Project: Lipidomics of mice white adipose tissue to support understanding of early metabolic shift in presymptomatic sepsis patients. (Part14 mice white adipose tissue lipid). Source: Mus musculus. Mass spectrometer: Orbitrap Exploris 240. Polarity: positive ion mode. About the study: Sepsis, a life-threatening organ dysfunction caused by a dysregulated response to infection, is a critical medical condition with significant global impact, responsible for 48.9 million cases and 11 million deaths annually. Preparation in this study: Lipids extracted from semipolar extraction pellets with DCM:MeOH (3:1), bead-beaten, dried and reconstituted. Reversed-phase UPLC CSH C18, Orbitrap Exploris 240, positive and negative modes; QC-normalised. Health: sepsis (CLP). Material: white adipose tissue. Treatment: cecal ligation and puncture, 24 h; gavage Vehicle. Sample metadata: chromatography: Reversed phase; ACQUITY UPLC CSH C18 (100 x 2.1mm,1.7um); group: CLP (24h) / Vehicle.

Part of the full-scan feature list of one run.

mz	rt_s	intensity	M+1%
228.105	1205	9.9e5	-
916.832	1205	9.7e5	-
903.741	1205	9.4e5	56
850.783	1205	8.9e5	-
870.755	1205	8.4e5	56
877.726	1205	7.6e5	57
952.833	1205	6.7e5	65
940.832	1205	6.7e5	64
914.817	1205	6.2e5	-
900.801	1255	7.8e6	60
874.785	1255	7.6e6	57
898.785	1255	7.1e6	58
872.770	1255	5.6e6	65
902.815	1255	4.3e6	49
896.771	1255	2.7e6	60
930.847	1255	2.4e6	65
928.832	1255	2.2e6	59
956.863	1255	2.1e6	62
848.770	1255	1.9e6	56
954.848	1255	1.7e6	56
846.754	1255	1.5e6	61
870.755	1255	1.3e6	53
926.817	1255	1.0e6	72
952.833	1255	5.8e5	61
916.832	1255	5.4e5	62
942.847	1255	4.4e5	79
295.957	1260	7.1e5	-
902.816	1261	3.8e6	63
930.848	1261	1.9e6	64
958.879	1261	1.8e6	50
932.863	1261	1.5e6	55
956.864	1261	1.5e6	61
202.078	1261	1.5e6	18
907.772	1261	1.2e6	48
905.756	1261	1.0e6	65
881.756	1261	1.0e6	57
897.728	1261	9.6e5	55
272.944	1261	6.8e5	13
926.817	1261	4.7e5	64
900.801	1262	3.8e6	54
